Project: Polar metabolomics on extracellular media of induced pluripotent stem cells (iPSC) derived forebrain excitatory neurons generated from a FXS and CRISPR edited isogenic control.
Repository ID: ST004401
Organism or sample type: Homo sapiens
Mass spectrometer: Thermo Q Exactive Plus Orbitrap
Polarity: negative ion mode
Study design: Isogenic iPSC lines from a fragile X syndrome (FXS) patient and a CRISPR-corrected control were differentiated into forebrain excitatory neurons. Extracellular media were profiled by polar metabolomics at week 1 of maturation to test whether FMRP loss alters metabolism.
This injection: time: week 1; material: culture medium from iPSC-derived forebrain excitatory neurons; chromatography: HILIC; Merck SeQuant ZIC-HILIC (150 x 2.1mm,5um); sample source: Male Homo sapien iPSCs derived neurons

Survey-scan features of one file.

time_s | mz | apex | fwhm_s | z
452 | 191.056 | 9.1e5 | 9 | 1
452 | 80.916 | 6.7e5 | 17 | -
452 | 78.918 | 5.6e5 | 14 | -
452 | 134.046 | 4.8e5 | 20 | -
453 | 165.040 | 5.9e5 | 12 | -
453 | 293.176 | 3.1e5 | 24 | -
454 | 208.934 | 1.8e6 | 17 | -
454 | 210.931 | 7.0e5 | 17 | -
456 | 163.839 | 1.6e6 | 19 | -
456 | 165.837 | 1.5e6 | 20 | -
456 | 94.924 | 1.1e6 | 9 | -
456 | 167.833 | 5.6e5 | 19 | -
456 | 312.909 | 3.7e5 | 14 | 1
456 | 330.919 | 3.2e5 | 14 | 1
456 | 378.152 | 7.2e5 | 9 | 1
456 | 288.909 | 3.6e5 | 14 | -
457 | 292.104 | 7.4e6 | 10 | 1
457 | 80.964 | 4.8e5 | 53 | -
459 | 162.842 | 1.9e6 | 16 | -
459 | 164.839 | 1.8e6 | 16 | -
459 | 96.969 | 1.6e6 | 17 | -
459 | 98.966 | 7.0e5 | 17 | -
459 | 232.925 | 1.0e6 | 13 | -
460 | 130.888 | 4.0e6 | 10 | 1
460 | 128.891 | 3.6e6 | 10 | 1
460 | 92.927 | 1.7e6 | 13 | -
460 | 94.924 | 1.2e6 | 6 | -
460 | 166.834 | 7.7e5 | 14 | -
460 | 144.869 | 4.9e5 | 10 | -
460 | 146.866 | 4.8e5 | 10 | -
460 | 126.935 | 4.4e5 | 19 | -
463 | 285.046 | 9.2e5 | 13 | 1
463 | 286.912 | 8.4e5 | 14 | -
463 | 379.115 | 3.9e5 | 7 | 1
465 | 217.048 | 1.2e7 | 14 | 1
465 | 280.104 | 7.1e6 | 11 | 1
465 | 160.061 | 2.3e6 | 12 | 1
465 | 181.071 | 2.2e6 | 14 | 1
465 | 207.068 | 3.7e5 | 12 | -
465 | 236.078 | 3.6e5 | 10 | 1
465 | 236.114 | 3.3e5 | 10 | 1
465 | 250.093 | 3.9e5 | 10 | 1
466 | 89.023 | 1.7e6 | 16 | -
466 | 126.935 | 4.4e5 | 114 | -
467 | 134.894 | 4.9e5 | 30 | -
467 | 134.046 | 4.8e5 | 17 | -
467 | 142.050 | 4.8e5 | 35 | 1
472 | 89.023 | 1.7e6 | 22 | -
472 | 118.040 | 5.1e5 | 6 | -
472 | 93.033 | 4.6e5 | 10 | -
473 | 215.032 | 1.1e7 | 14 | 1
475 | 176.009 | 5.2e5 | 12 | -
476 | 132.056 | 1.9e6 | 22 | -
476 | 109.040 | 1.7e6 | 23 | -
476 | 83.024 | 1.2e6 | 24 | -
476 | 148.051 | 8.0e5 | 24 | -
476 | 118.040 | 7.4e5 | 4 | -
476 | 92.024 | 7.0e5 | 19 | -
476 | 163.062 | 6.9e5 | 23 | 1
476 | 82.029 | 5.7e5 | 23 | -
476 | 105.045 | 5.6e5 | 23 | -
476 | 175.062 | 4.5e5 | 24 | -
476 | 108.019 | 4.4e5 | 16 | -
476 | 124.051 | 4.0e5 | 24 | -
476 | 93.008 | 3.8e5 | 24 | -
476 | 110.035 | 3.4e5 | 17 | -
476 | 123.055 | 3.3e5 | 50 | -
476 | 121.040 | 3.2e5 | 50 | -
476 | 82.040 | 3.2e5 | 29 | -
478 | 106.040 | 6.8e6 | 19 | 1
478 | 107.035 | 4.0e6 | 17 | -
478 | 74.023 | 3.7e6 | 7 | 1
478 | 114.055 | 3.0e6 | 20 | -
478 | 145.051 | 1.6e6 | 17 | -
478 | 131.035 | 1.2e6 | 17 | 1
478 | 91.029 | 8.6e5 | 17 | -
478 | 157.051 | 8.1e5 | 17 | -
478 | 121.051 | 8.0e5 | 23 | -
478 | 171.067 | 7.4e5 | 24 | 1
478 | 134.035 | 7.0e5 | 23 | -
478 | 130.040 | 6.8e5 | 17 | -
478 | 133.051 | 6.8e5 | 24 | -
478 | 136.051 | 6.8e5 | 23 | -
478 | 90.008 | 6.0e5 | 23 | -
478 | 159.067 | 6.0e5 | 23 | -
478 | 186.078 | 5.4e5 | 23 | -
478 | 147.067 | 4.4e5 | 24 | -
478 | 150.066 | 4.4e5 | 23 | -
478 | 300.130 | 4.0e5 | 10 | 1
478 | 189.078 | 3.5e5 | 24 | -
478 | 162.066 | 3.5e5 | 17 | -
478 | 198.078 | 3.2e5 | 23 | -
479 | 118.050 | 4.8e7 | 13 | 1
480 | 298.115 | 7.2e6 | 13 | 1
480 | 259.091 | 2.2e6 | 10 | 1
480 | 72.008 | 6.1e5 | 10 | -
480 | 306.101 | 5.7e5 | 13 | -
482 | 118.040 | 8.2e5 | 10 | -
482 | 93.033 | 5.0e5 | 130 | -
483 | 130.086 | 5.0e6 | 30 | -
